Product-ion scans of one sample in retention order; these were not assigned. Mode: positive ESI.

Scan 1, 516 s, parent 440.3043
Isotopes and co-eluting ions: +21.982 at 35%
Mass | Abund
42.956 | 12
64.070 | 12
84.055 | 12
100.081 | 12
122.981 | 12
128.089 | 12
133.048 | 12
140.816 | 12
143.086 | 12
145.036 | 12
156.078 | 12
168.163 | 12
363.881 | 24
440.305 | 100

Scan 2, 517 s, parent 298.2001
Mass | Abund
122.089 | 5
136.065 | 9
136.936 | 5
148.090 | 4
165.092 | 14
166.103 | 24
178.105 | 26
193.117 | 100
194.101 | 10
195.134 | 8
222.092 | 4
239.122 | 91

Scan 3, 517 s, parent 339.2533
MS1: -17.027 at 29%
Mass | Abund
46.068 | 15
142.091 | 23
154.090 | 31
178.101 | 23
182.085 | 23
184.076 | 100
193.117 | 39
194.097 | 23
212.071 | 23
239.126 | 31
256.979 | 23
260.953 | 23
262.954 | 23
339.252 | 63

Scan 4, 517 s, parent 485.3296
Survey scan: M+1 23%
Mass | Abund
70.064 | 1
72.082 | 3
122.078 | 1
124.076 | 1
142.090 | 1
152.081 | 1
224.147 | 1
280.178 | 1
339.265 | 4
357.258 | 2
409.217 | 1
426.241 | 2
468.298 | 1
485.329 | 100

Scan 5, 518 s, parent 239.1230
Mass | Abund
51.057 | 8
59.050 | 11
63.013 | 8
70.066 | 8
72.086 | 11
98.978 | 100
122.089 | 15
126.054 | 11
133.080 | 15
136.934 | 19
148.046 | 15
178.103 | 19
183.080 | 11
193.119 | 21

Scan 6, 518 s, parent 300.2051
Mass | Abund
45.035 | 25
46.066 | 25
69.073 | 33
70.064 | 25
81.072 | 33
89.058 | 25
95.090 | 25
136.065 | 33
154.942 | 33
194.118 | 33
195.124 | 33
214.964 | 33
240.121 | 33
241.132 | 100

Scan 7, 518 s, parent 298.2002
Mass | Abund
136.069 | 5
148.092 | 5
165.096 | 8
166.105 | 33
178.103 | 30
193.117 | 95
194.099 | 8
195.130 | 7
239.124 | 100

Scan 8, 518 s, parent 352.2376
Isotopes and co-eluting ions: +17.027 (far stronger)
Mass | Abund
43.021 | 16
63.946 | 16
71.061 | 16
74.099 | 16
136.937 | 32
165.101 | 32
178.098 | 47
184.079 | 32
193.117 | 63
194.101 | 47
239.124 | 100
256.973 | 32
334.182 | 32
352.236 | 63

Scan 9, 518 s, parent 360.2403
Mass | Abund
41.995 | 33
61.919 | 33
72.082 | 100
85.033 | 67
90.994 | 33
91.876 | 33
122.997 | 33
127.021 | 33
128.048 | 33
129.144 | 33
130.100 | 33
150.831 | 33
272.131 | 67
273.119 | 67

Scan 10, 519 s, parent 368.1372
Mass | Abund
40.920 | 50
59.062 | 50
84.090 | 50
104.114 | 50
104.928 | 50
120.003 | 50
137.913 | 50
138.098 | 50
153.005 | 50
156.081 | 50
163.115 | 50
168.079 | 50
184.081 | 100
207.010 | 100

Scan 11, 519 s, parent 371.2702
Mass | Abund
56.052 | 8
57.072 | 8
58.066 | 8
70.066 | 8
71.090 | 8
72.083 | 8
84.086 | 8
85.089 | 8
101.066 | 8
111.050 | 19
129.058 | 55
242.170 | 15
243.166 | 15
371.269 | 100

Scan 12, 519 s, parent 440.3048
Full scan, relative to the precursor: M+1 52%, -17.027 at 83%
Mass | Abund
49.992 | 33
78.962 | 33
82.975 | 33
84.065 | 33
88.000 | 33
97.074 | 33
114.075 | 33
129.055 | 33
130.061 | 33
140.020 | 33
144.915 | 33
150.052 | 33
351.266 | 67
371.266 | 100

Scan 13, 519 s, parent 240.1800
Mass | Abund
45.033 | 44
58.068 | 36
59.048 | 28
73.031 | 92
89.061 | 36
98.978 | 42
112.080 | 36
128.110 | 22
138.968 | 100
149.027 | 36
177.105 | 22
180.979 | 46
194.116 | 22
205.103 | 22

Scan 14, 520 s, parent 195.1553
Mass | Abund
41.040 | 13
45.034 | 100
57.035 | 13
58.066 | 13
70.064 | 13
84.083 | 13
89.059 | 13
118.924 | 13
132.047 | 13
133.032 | 13
136.928 | 13
138.117 | 20
159.952 | 13
179.157 | 20

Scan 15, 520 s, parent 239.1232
Mass | Abund
46.067 | 8
78.081 | 8
84.083 | 17
96.091 | 8
98.979 | 100
107.067 | 8
122.087 | 13
123.050 | 13
124.077 | 8
126.076 | 8
127.061 | 13
165.092 | 17
166.107 | 13
193.115 | 17

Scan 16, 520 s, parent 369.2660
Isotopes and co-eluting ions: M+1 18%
Mass | Abund
58.066 | 3
84.083 | 16
116.109 | 2
128.110 | 2
144.105 | 1
150.097 | 1
241.165 | 12
258.191 | 2
296.210 | 1
324.202 | 2
369.265 | 100

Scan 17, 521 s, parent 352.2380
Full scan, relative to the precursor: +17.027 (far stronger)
Mass | Abund
46.065 | 20
58.064 | 10
74.098 | 10
84.082 | 8
128.110 | 8
149.026 | 8
184.083 | 8
186.028 | 16
214.020 | 10
241.170 | 10
243.052 | 15
279.107 | 10
334.195 | 10
352.239 | 100

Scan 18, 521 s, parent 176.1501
Mass | Abund
60.057 | 20
61.059 | 5
70.067 | 86
71.070 | 100
73.086 | 5
84.081 | 8
85.085 | 10
117.077 | 8
131.105 | 4

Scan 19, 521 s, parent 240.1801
Mass | Abund
45.034 | 100
58.066 | 60
69.072 | 60
70.068 | 100
71.072 | 100
73.031 | 79
86.099 | 40
89.061 | 79
98.976 | 40
112.077 | 60
117.077 | 40
124.042 | 40
138.968 | 40
162.999 | 40

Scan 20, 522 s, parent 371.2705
Mass | Abund
55.055 | 12
57.072 | 8
58.066 | 12
70.068 | 12
71.088 | 12
83.049 | 16
84.082 | 36
85.086 | 12
101.062 | 32
111.046 | 42
120.966 | 8
129.058 | 100
176.995 | 8
243.173 | 16

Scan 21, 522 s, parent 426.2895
Mass | Abund
97.033 | 12
101.065 | 4
122.072 | 8
123.078 | 6
136.067 | 100
229.198 | 4
351.246 | 4
426.286 | 62

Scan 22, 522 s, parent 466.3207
Mass | Abund
84.085 | 7
223.147 | 4
263.215 | 4
318.161 | 4
321.342 | 4
327.674 | 4
343.029 | 4
345.037 | 4
351.246 | 4
368.030 | 4
369.250 | 5
388.764 | 4
390.151 | 4
466.324 | 100

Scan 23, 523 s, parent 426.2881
Mass | Abund
84.083 | 5
97.030 | 22
122.078 | 6
123.074 | 6
136.064 | 100
426.285 | 68

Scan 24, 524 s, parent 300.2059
Mass | Abund
45.034 | 50
58.069 | 50
81.073 | 50
83.084 | 50
84.087 | 50
97.102 | 50
121.108 | 50
133.102 | 50
135.123 | 50
141.031 | 76
166.098 | 100
167.106 | 100
195.122 | 100
241.132 | 100

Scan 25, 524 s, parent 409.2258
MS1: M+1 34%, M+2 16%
Mass | Abund
46.065 | 23
72.080 | 35
84.088 | 35
127.126 | 23
128.054 | 23
129.140 | 35
146.174 | 35
148.070 | 23
176.095 | 23
181.092 | 23
184.045 | 23
215.093 | 35
226.115 | 35
289.182 | 100

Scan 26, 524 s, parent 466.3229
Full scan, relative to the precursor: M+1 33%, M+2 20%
Mass | Abund
73.049 | 5
84.086 | 12
215.237 | 5
223.143 | 7
240.182 | 5
311.148 | 5
335.175 | 5
343.047 | 5
345.028 | 7
351.256 | 5
368.040 | 5
369.274 | 5
370.744 | 5
466.321 | 100

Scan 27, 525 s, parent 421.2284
Mass | Abund
45.979 | 9
71.092 | 9
72.027 | 14
84.083 | 9
112.052 | 18
130.073 | 29
214.006 | 14
231.136 | 18
282.851 | 23
289.132 | 32
338.991 | 14
360.208 | 18
376.280 | 14
377.235 | 100

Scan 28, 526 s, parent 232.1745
Mass | Abund
41.040 | 13
41.940 | 13
43.055 | 20
46.066 | 33
55.057 | 13
58.068 | 13
59.060 | 13
69.035 | 13
70.068 | 20
71.050 | 13
72.081 | 100
84.083 | 20
85.029 | 78
100.077 | 44

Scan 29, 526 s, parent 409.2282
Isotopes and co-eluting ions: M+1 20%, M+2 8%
Mass | Abund
72.086 | 48
84.084 | 22
98.100 | 13
112.117 | 13
127.126 | 17
129.143 | 47
130.071 | 13
146.169 | 60
184.051 | 17
202.060 | 22
226.113 | 17
289.182 | 100
347.225 | 24
409.232 | 22

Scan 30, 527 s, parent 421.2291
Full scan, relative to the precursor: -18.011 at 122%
Mass | Abund
123.058 | 13
130.069 | 49
158.058 | 13
175.197 | 7
231.141 | 13
282.860 | 13
288.150 | 13
289.127 | 25
301.228 | 13
343.237 | 13
359.224 | 13
360.213 | 13
376.296 | 13
377.237 | 100

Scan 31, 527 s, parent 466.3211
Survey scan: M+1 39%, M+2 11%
Mass | Abund
70.067 | 3
84.086 | 6
184.076 | 3
198.112 | 3
240.182 | 3
270.286 | 3
343.024 | 3
351.254 | 6
357.675 | 3
359.269 | 3
369.266 | 4
450.798 | 3
459.885 | 3
466.324 | 100

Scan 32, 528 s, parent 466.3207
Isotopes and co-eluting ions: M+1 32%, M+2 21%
Mass | Abund
70.068 | 2
84.082 | 8
116.906 | 1
118.085 | 1
123.124 | 1
130.093 | 1
200.937 | 2
223.143 | 3
343.042 | 2
351.243 | 4
368.025 | 2
369.266 | 4
389.238 | 2
466.321 | 100

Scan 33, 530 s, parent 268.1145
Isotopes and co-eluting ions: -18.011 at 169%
Mass | Abund
59.050 | 12
136.066 | 68
196.968 | 9
223.984 | 100
250.998 | 15
251.994 | 7

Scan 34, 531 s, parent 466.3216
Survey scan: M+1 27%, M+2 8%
Mass | Abund
84.082 | 4
104.107 | 1
126.096 | 1
135.084 | 1
165.171 | 1
179.108 | 1
200.938 | 1
223.141 | 1
240.180 | 2
267.174 | 1
351.246 | 4
368.038 | 1
369.274 | 2
466.321 | 100

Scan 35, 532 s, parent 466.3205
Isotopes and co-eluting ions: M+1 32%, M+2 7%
Mass | Abund
58.066 | 1
70.067 | 1
72.083 | 1
73.047 | 1
74.023 | 1
84.083 | 7
223.137 | 2
240.182 | 1
267.170 | 1
343.032 | 1
351.251 | 5
368.027 | 2
369.260 | 5
466.321 | 100

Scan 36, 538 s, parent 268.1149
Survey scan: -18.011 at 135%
Mass | Abund
59.050 | 10
136.065 | 55
180.178 | 5
196.970 | 9
223.983 | 100
250.997 | 15
251.993 | 7

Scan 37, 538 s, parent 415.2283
Mass | Abund
95.859 | 67
102.062 | 67
119.093 | 100
121.913 | 67
123.061 | 67
133.161 | 67
136.070 | 67
187.174 | 67
199.193 | 67
204.074 | 67
227.092 | 67
248.093 | 67
265.110 | 67
266.100 | 100

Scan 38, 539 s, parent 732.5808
Mass | Abund
50.008 | 50
70.066 | 79
72.081 | 50
86.098 | 100
153.118 | 50
158.841 | 50
159.094 | 50
184.085 | 100
216.267 | 50
253.063 | 50
254.117 | 50
256.921 | 50
273.161 | 50
732.571 | 79

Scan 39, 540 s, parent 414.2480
Mass | Abund
70.068 | 100
71.068 | 17
84.048 | 17
101.073 | 17
102.055 | 44
106.865 | 17
114.068 | 17
136.067 | 61
244.259 | 27
246.114 | 27
248.089 | 34
264.111 | 34
265.117 | 44
390.745 | 27

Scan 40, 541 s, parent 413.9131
Mass | Abund
46.067 | 17
70.068 | 100
84.047 | 22
86.062 | 83
114.060 | 17
136.071 | 28
247.092 | 17
248.085 | 17
259.217 | 17
264.118 | 17
277.232 | 22
279.100 | 17
347.230 | 17
396.749 | 22

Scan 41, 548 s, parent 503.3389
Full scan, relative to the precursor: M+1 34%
Mass | Abund
58.067 | 2
100.078 | 7
105.947 | 1
106.920 | 1
117.105 | 1
122.075 | 1
161.138 | 1
169.105 | 3
228.180 | 5
298.155 | 1
354.083 | 2
375.233 | 7
444.275 | 1
503.339 | 100

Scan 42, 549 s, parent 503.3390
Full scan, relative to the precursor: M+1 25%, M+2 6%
Mass | Abund
58.066 | 1
60.081 | 1
100.077 | 7
117.106 | 1
127.092 | 1
161.140 | 1
169.101 | 4
214.156 | 1
228.180 | 4
258.152 | 1
290.177 | 2
354.088 | 1
375.239 | 9
503.336 | 100

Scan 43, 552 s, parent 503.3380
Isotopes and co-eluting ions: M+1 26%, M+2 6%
Mass | Abund
58.071 | 1
98.036 | 1
100.077 | 8
117.103 | 1
169.102 | 4
228.179 | 3
281.069 | 1
290.185 | 1
338.974 | 1
351.686 | 1
354.091 | 1
375.240 | 10
444.282 | 1
503.337 | 100

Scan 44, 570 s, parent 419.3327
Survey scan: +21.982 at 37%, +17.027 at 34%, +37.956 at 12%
Mass | Abund
57.073 | 21
71.086 | 100
84.083 | 41
85.103 | 73
127.918 | 21
149.026 | 86
169.140 | 21
269.825 | 21
326.302 | 21
338.084 | 21
384.167 | 21
393.824 | 21
394.717 | 21
401.824 | 21

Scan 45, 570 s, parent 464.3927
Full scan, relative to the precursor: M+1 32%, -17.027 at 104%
Mass | Abund
46.066 | 60
57.071 | 60
71.089 | 40
73.047 | 60
85.103 | 40
156.041 | 20
158.808 | 20
209.047 | 60
211.009 | 40
281.137 | 40
315.005 | 40
343.035 | 100
429.105 | 40
431.107 | 40

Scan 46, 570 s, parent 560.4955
Mass | Abund
46.066 | 100
163.867 | 67
175.929 | 33
187.938 | 33
188.137 | 33
188.781 | 33
196.190 | 33
196.765 | 33
202.072 | 33
203.256 | 33
435.971 | 67
482.930 | 67
514.745 | 67
524.793 | 67

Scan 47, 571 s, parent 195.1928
Mass | Abund
41.069 | 43
62.071 | 43
71.908 | 43
74.034 | 43
96.072 | 100
108.133 | 50
135.054 | 50
136.126 | 50
139.130 | 100
154.126 | 50
165.110 | 50
170.831 | 50
179.154 | 50
179.945 | 50

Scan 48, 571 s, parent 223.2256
Mass | Abund
55.964 | 9
57.059 | 9
61.011 | 17
65.045 | 9
65.946 | 17
88.023 | 100
88.990 | 9
95.129 | 9
98.982 | 9
99.967 | 9
134.031 | 34
149.028 | 26
167.152 | 34
201.778 | 17

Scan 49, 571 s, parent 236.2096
Mass | Abund
56.053 | 7
70.067 | 7
97.024 | 3
99.984 | 3
101.062 | 7
123.072 | 17
124.116 | 10
136.079 | 17
148.121 | 7
153.865 | 10
157.897 | 7
177.150 | 7
209.883 | 7
236.208 | 100

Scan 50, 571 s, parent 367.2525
Mass | Abund
105.071 | 14
116.839 | 7
121.018 | 7
125.092 | 7
127.009 | 7
131.848 | 7
167.070 | 14
176.149 | 100
190.098 | 21
208.038 | 14
236.902 | 14
244.165 | 77
262.183 | 14
315.701 | 14

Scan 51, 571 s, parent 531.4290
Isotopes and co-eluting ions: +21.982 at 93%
Mass | Abund
73.030 | 67
84.911 | 33
99.116 | 33
105.005 | 100
123.018 | 33
136.979 | 33
161.184 | 33
167.159 | 33
169.202 | 33
176.153 | 33
177.109 | 33
244.160 | 67
319.875 | 67
531.423 | 67

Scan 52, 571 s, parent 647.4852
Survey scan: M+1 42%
Mass | Abund
167.846 | 4
180.826 | 4
183.181 | 4
195.865 | 4
215.237 | 4
225.068 | 4
228.830 | 4
229.786 | 4
230.016 | 4
235.919 | 4
243.048 | 4
247.788 | 4
255.974 | 4
647.486 | 100

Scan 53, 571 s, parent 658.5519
Mass | Abund
187.047 | 20
189.943 | 20
205.218 | 20
228.140 | 20
232.127 | 20
247.874 | 20
294.688 | 20
297.224 | 20
309.806 | 20
321.942 | 20
322.277 | 20
447.823 | 40
497.401 | 80
647.508 | 100

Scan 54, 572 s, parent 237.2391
Mass | Abund
80.053 | 7
107.064 | 5
108.045 | 10
125.074 | 100
126.095 | 4

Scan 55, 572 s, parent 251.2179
Mass | Abund
196.974 | 36
223.984 | 100

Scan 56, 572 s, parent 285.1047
Mass | Abund
57.072 | 25
74.958 | 25
81.040 | 25
88.122 | 25
105.018 | 25
106.904 | 25
110.917 | 25
142.085 | 50
153.135 | 50
223.979 | 75
241.080 | 50
253.088 | 50
267.091 | 50
268.103 | 100

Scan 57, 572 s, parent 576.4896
Mass | Abund
69.992 | 50
105.003 | 50
110.126 | 100
123.021 | 50
153.080 | 50
163.868 | 50
169.198 | 100
178.107 | 50
180.903 | 50
192.908 | 50
210.960 | 50
214.166 | 50
349.194 | 100
447.272 | 100

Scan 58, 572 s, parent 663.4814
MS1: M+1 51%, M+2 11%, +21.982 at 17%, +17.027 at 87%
Mass | Abund
232.088 | 6
383.145 | 6
428.046 | 16
444.104 | 6
495.284 | 24
524.088 | 6
542.096 | 6
551.349 | 56
567.842 | 6
607.416 | 100

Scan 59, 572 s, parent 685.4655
Mass | Abund
341.036 | 15
342.036 | 15
355.067 | 23
356.080 | 15
402.001 | 15
429.102 | 30
430.101 | 30
495.278 | 15
551.359 | 23
607.416 | 15
649.752 | 15
663.483 | 23
664.320 | 15
685.458 | 100

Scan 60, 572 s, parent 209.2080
Mass | Abund
40.047 | 29
70.005 | 33
81.073 | 29
81.956 | 29
82.880 | 29
84.092 | 29
97.059 | 33
126.923 | 29
153.141 | 33
186.158 | 33
187.875 | 33
192.146 | 33
193.158 | 33
194.156 | 100

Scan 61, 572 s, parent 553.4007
Mass | Abund
159.929 | 20
177.928 | 20
183.092 | 20
194.156 | 20
209.181 | 40
228.104 | 20
263.199 | 20
313.192 | 100
333.087 | 20
358.412 | 20
383.919 | 40
451.886 | 20
478.681 | 20
490.960 | 20

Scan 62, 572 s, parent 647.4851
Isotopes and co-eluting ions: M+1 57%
Mass | Abund
45.051 | 5
187.201 | 5
187.880 | 5
251.109 | 5
308.751 | 5
309.764 | 5
313.155 | 5
313.901 | 5
380.709 | 5
432.968 | 5
441.313 | 10
466.342 | 5
553.398 | 15
647.483 | 100

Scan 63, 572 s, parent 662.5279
Mass | Abund
136.069 | 40
172.221 | 20
307.187 | 20
422.776 | 20
460.093 | 20
560.801 | 20
566.811 | 20
574.930 | 20
608.765 | 20
614.991 | 20
626.715 | 20
626.884 | 20
647.480 | 100
662.521 | 60

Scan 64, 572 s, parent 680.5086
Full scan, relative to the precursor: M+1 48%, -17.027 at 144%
Mass | Abund
495.291 | 6
551.350 | 13
607.424 | 35
663.477 | 100

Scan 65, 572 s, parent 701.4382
Mass | Abund
110.988 | 17
130.871 | 17
131.117 | 17
134.098 | 17
136.971 | 17
172.935 | 17
189.140 | 17
198.773 | 17
199.914 | 17
206.198 | 17
305.863 | 33
359.222 | 33
607.427 | 66
663.480 | 100

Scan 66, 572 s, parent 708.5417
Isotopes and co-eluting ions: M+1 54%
Mass | Abund
551.346 | 7
607.413 | 38
663.473 | 100
708.540 | 18

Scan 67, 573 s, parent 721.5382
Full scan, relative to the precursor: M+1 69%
Mass | Abund
59.061 | 22
150.080 | 11
171.791 | 22
178.218 | 11
190.919 | 11
193.780 | 11
196.160 | 11
337.743 | 22
577.711 | 22
607.430 | 43
661.447 | 22
663.480 | 100
708.551 | 43
721.538 | 22

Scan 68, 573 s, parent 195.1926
Mass | Abund
107.058 | 25
114.960 | 25
123.082 | 25
124.089 | 25
131.027 | 21
133.055 | 25
135.104 | 21
136.113 | 21
137.930 | 21
138.119 | 21
139.130 | 50
141.037 | 21
142.142 | 21
195.193 | 100

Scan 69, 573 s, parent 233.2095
Mass | Abund
46.066 | 67
58.065 | 33
76.875 | 33
84.079 | 33
97.067 | 33
125.890 | 33
147.107 | 29
147.901 | 29
149.093 | 29
151.185 | 29
151.870 | 33
158.999 | 33
190.160 | 100
192.866 | 33

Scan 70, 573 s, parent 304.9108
Mass | Abund
69.009 | 50
86.102 | 100
110.078 | 50
112.097 | 50
150.064 | 50
152.083 | 50
185.078 | 100
190.164 | 50
196.188 | 50
200.111 | 43
202.960 | 43
203.114 | 50
226.071 | 50
242.098 | 50

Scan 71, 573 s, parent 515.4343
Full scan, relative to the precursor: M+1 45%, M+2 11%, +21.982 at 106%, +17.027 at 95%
Mass | Abund
73.031 | 15
79.952 | 15
89.009 | 15
100.033 | 15
115.019 | 15
143.020 | 100
161.033 | 29
223.742 | 15
252.775 | 15
288.170 | 15
301.753 | 15
407.844 | 29
472.988 | 29
506.495 | 29

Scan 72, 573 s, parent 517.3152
Mass | Abund
51.037 | 12
60.933 | 12
70.083 | 12
143.026 | 12
165.940 | 12
190.240 | 12
194.905 | 12
208.930 | 12
230.748 | 12
240.788 | 12
244.046 | 12
246.282 | 12
282.910 | 12
517.318 | 100

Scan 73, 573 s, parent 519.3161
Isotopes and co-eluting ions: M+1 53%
Mass | Abund
74.978 | 13
95.007 | 27
120.980 | 13
156.073 | 13
159.942 | 27
246.048 | 13
256.784 | 13
314.118 | 27
382.414 | 13
385.904 | 13
388.033 | 27
394.164 | 13
411.393 | 13
519.321 | 100

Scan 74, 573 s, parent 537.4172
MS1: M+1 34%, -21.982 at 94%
Mass | Abund
55.005 | 3
58.973 | 3
74.053 | 3
143.025 | 6
223.072 | 6
281.067 | 10
282.067 | 19
299.322 | 10
329.228 | 6
342.054 | 6
343.037 | 6
416.059 | 6
535.770 | 6
537.414 | 100

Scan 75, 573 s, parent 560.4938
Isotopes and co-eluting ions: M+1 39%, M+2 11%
Mass | Abund
46.066 | 100
46.950 | 12
89.966 | 12
105.874 | 12
143.016 | 37
190.040 | 12
206.261 | 12
210.999 | 12
218.948 | 12
237.043 | 12
264.839 | 12
272.876 | 12
439.944 | 24
537.424 | 61

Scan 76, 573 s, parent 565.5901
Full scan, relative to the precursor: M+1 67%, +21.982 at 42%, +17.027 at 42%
Mass | Abund
54.923 | 50
117.967 | 50
119.141 | 50
167.145 | 50
177.089 | 50
226.828 | 50
266.708 | 50
275.783 | 50
281.307 | 50
298.967 | 50
299.312 | 100
309.341 | 100
327.351 | 50
565.584 | 100

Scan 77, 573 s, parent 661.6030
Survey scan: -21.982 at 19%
Mass | Abund
45.996 | 19
63.079 | 38
66.947 | 19
81.949 | 19
184.051 | 19
204.965 | 19
216.950 | 38
227.816 | 19
232.941 | 19
247.021 | 19
251.760 | 19
259.324 | 19
260.005 | 19
661.595 | 100

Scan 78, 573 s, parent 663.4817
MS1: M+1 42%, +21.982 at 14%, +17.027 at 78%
Mass | Abund
53.955 | 5
61.079 | 5
62.024 | 5
68.946 | 5
91.866 | 5
428.055 | 10
495.291 | 19
524.085 | 10
542.086 | 10
549.507 | 10
551.360 | 100
607.420 | 79
661.603 | 10
663.480 | 60

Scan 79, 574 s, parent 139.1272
Mass | Abund
42.036 | 12
47.019 | 12
56.965 | 100
66.036 | 24
78.044 | 24
82.056 | 24
83.059 | 48
93.046 | 48
95.063 | 36
96.069 | 36
121.049 | 24
123.099 | 48
124.106 | 60
139.130 | 36

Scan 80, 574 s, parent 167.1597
Mass | Abund
53.039 | 31
67.057 | 31
74.006 | 31
80.051 | 31
81.047 | 31
84.998 | 47
94.067 | 63
95.062 | 47
106.069 | 47
111.062 | 31
121.085 | 31
122.065 | 31
149.076 | 47
167.161 | 100

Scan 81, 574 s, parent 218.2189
Mass | Abund
41.042 | 33
56.055 | 33
62.935 | 33
72.083 | 33
83.054 | 67
84.082 | 100
85.030 | 100
88.079 | 67
88.945 | 33
93.073 | 33
95.085 | 33
145.081 | 67
172.001 | 67
218.222 | 100

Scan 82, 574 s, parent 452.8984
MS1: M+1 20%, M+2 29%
Mass | Abund
71.974 | 31
130.090 | 31
140.060 | 15
155.053 | 15
158.173 | 15
162.968 | 15
164.052 | 15
253.128 | 31
338.901 | 100
356.130 | 31
356.908 | 62
378.305 | 31
381.908 | 31
399.896 | 31

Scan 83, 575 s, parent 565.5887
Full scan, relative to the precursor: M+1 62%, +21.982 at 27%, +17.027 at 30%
Mass | Abund
102.100 | 22
104.895 | 22
107.952 | 22
111.117 | 22
116.962 | 22
133.086 | 22
281.316 | 34
282.286 | 56
299.321 | 84
309.339 | 84
310.321 | 63
327.353 | 100
491.152 | 34
521.209 | 34

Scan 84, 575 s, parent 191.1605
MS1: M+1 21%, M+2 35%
Mass | Abund
41.022 | 13
68.925 | 13
84.082 | 13
88.979 | 13
90.125 | 13
108.909 | 63
113.036 | 13
132.082 | 13
133.095 | 13
137.013 | 13
140.820 | 13
148.122 | 100
149.933 | 13
159.111 | 13

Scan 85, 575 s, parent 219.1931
Mass | Abund
84.054 | 25
98.976 | 50
118.925 | 25
134.094 | 25
135.090 | 25
136.824 | 21
136.943 | 25
137.097 | 21
142.103 | 21
146.066 | 25
148.115 | 50
156.062 | 25
176.155 | 100
219.191 | 25

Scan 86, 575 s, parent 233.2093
Mass | Abund
43.020 | 50
70.066 | 50
75.983 | 43
77.007 | 43
77.923 | 43
78.966 | 43
81.919 | 43
134.101 | 100
146.034 | 43
147.114 | 50
148.096 | 43
151.120 | 43
151.868 | 50
190.160 | 100

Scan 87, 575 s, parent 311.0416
Mass | Abund
46.066 | 50
57.069 | 100
100.090 | 50
116.059 | 50
128.072 | 50
149.102 | 50
177.167 | 50
187.143 | 50
193.199 | 50
223.982 | 100
240.956 | 50
251.087 | 50
251.976 | 50
260.198 | 50

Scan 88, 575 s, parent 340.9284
Mass | Abund
44.051 | 6
46.066 | 100
70.065 | 6
100.109 | 6
121.109 | 6
127.888 | 6
134.839 | 6
138.880 | 12
217.093 | 12
229.047 | 12
269.045 | 12
278.905 | 12
285.906 | 12
307.158 | 12

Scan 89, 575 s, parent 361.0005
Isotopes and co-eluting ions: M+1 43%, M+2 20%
Mass | Abund
57.962 | 50
59.898 | 50
82.985 | 50
95.085 | 50
118.086 | 50
121.145 | 50
121.910 | 50
125.893 | 50
152.033 | 100
155.189 | 50
177.824 | 50
178.018 | 50
182.850 | 50
186.231 | 50

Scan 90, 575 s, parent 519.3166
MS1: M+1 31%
Mass | Abund
56.062 | 100
88.106 | 50
93.909 | 50
156.089 | 50
159.074 | 50
160.071 | 50
165.127 | 50
166.934 | 50
167.870 | 50
194.901 | 50
200.759 | 50
217.219 | 50
224.146 | 50
310.110 | 100

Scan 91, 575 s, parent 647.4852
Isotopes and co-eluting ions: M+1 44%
Mass | Abund
66.003 | 50
104.105 | 100
138.037 | 50
138.161 | 50
170.086 | 50
174.946 | 50
182.077 | 50
191.076 | 50
200.027 | 50
206.883 | 50
208.146 | 50
381.143 | 100
437.154 | 100
441.313 | 100

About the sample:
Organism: Homo sapiens
Mass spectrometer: ABI Sciex 6600 TripleTOF
Run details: strain: MCF-7; material: breast cancer cells; genotype: YEATS6 knockdown; chromatography: Reversed phase; ACQUITY UPLC BEH Amide (100 x 2.1mm,1.7um); sample source: MCF-7 cell
Dataset: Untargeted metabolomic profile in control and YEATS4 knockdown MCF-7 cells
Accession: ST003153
